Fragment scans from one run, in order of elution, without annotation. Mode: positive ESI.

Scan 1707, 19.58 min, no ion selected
692.558/100,
693.678/22,
696.511/10,
734.757/15,
749.727/14,
751.603/21,
790.820/17,
804.756/16,
807.545/47,
816.744/71,
817.636/14,
818.630/26,
819.907/10,
820.901/10,
832.714/18,
833.770/18,
834.681/26,
846.011/12

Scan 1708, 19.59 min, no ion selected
600.417/13,
660.335/10,
692.479/33,
693.510/28,
694.456/23,
740.574/10,
806.585/47,
816.707/100,
817.663/35,
818.651/35,
819.885/10,
820.669/26,
821.639/38,
831.833/9,
833.726/30,
834.827/58,
835.747/20,
846.892/10

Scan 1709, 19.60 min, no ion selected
692.528/74,
693.577/31,
700.334/16,
723.670/18,
749.792/34,
777.236/18,
805.621/14,
806.657/27,
807.725/33,
816.774/100,
817.788/33,
818.703/36,
820.706/17,
821.852/23,
833.909/15,
834.746/16,
835.895/13,
836.729/17

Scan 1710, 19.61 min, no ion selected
649.655/21,
691.847/22,
692.605/100,
693.523/58,
694.683/30,
776.667/19,
806.779/67,
807.789/40,
808.951/20,
816.717/87,
817.806/43,
818.780/35,
819.824/20,
820.783/23,
821.714/25,
832.686/54,
833.510/24,
834.720/67

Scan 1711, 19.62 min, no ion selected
692.598/65,
693.643/27,
733.418/14,
734.396/32,
789.655/30,
804.811/16,
806.819/53,
807.645/63,
814.671/17,
816.724/100,
817.652/38,
818.678/37,
819.654/43,
820.716/65,
832.554/41,
833.573/34,
834.831/48,
835.794/28

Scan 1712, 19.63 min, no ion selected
691.705/15,
692.530/100,
693.715/13,
735.435/27,
804.414/23,
804.950/11,
806.663/55,
807.749/18,
808.951/12,
809.698/12,
816.638/75,
817.618/28,
818.736/37,
819.800/19,
820.852/14,
831.665/14,
832.636/36,
834.699/28

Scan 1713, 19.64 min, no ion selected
691.616/18,
692.531/71,
693.567/18,
695.544/16,
707.418/18,
758.775/26,
805.521/45,
806.668/100,
807.675/21,
816.656/71,
817.796/25,
818.792/43,
819.825/22,
820.726/59,
821.665/18,
828.752/16,
833.674/18,
834.747/40

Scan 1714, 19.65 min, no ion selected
692.539/100,
693.571/28,
734.595/11,
790.839/21,
791.646/14,
802.468/12,
806.701/17,
807.761/15,
808.619/17,
816.684/44,
817.775/14,
818.832/37,
820.654/25,
832.760/12,
833.859/10,
834.955/13,
835.765/27,
846.781/17

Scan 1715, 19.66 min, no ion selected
613.584/14,
691.696/23,
692.541/100,
693.535/71,
790.714/13,
792.993/19,
804.608/26,
806.727/62,
807.585/33,
815.627/23,
816.657/75,
817.667/51,
819.086/25,
820.843/26,
832.819/61,
833.732/24,
834.815/30,
835.712/11

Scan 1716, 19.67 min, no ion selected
692.625/85,
693.566/69,
749.666/23,
791.612/26,
796.750/18,
806.705/23,
807.600/27,
808.837/22,
815.390/26,
816.731/94,
817.827/65,
819.865/17,
820.793/25,
821.574/17,
832.637/54,
833.812/22,
834.677/100,
876.034/17

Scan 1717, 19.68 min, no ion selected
641.909/20,
692.592/79,
693.520/40,
694.575/17,
734.512/15,
791.484/19,
792.689/19,
804.723/22,
806.693/44,
807.813/14,
815.766/18,
816.684/100,
817.612/26,
818.656/46,
820.763/23,
822.760/22,
832.773/42,
834.757/49

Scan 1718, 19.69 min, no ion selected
692.654/91,
735.831/17,
750.755/23,
788.873/29,
804.754/32,
806.660/27,
807.872/21,
815.694/25,
816.755/100,
817.768/68,
818.775/28,
819.684/28,
820.635/25,
821.699/24,
832.890/20,
833.733/17,
834.734/31,
835.899/16

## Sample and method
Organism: Mus musculus
Acquired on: TSQ Altis
Study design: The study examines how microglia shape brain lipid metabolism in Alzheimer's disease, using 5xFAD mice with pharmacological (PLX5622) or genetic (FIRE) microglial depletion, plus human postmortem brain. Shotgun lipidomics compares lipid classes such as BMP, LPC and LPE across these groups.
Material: cerebrum (brain)
Treatment: control diet (OpenStandard Diet)
Sample: chromatography: None (Direct infusion)
Project: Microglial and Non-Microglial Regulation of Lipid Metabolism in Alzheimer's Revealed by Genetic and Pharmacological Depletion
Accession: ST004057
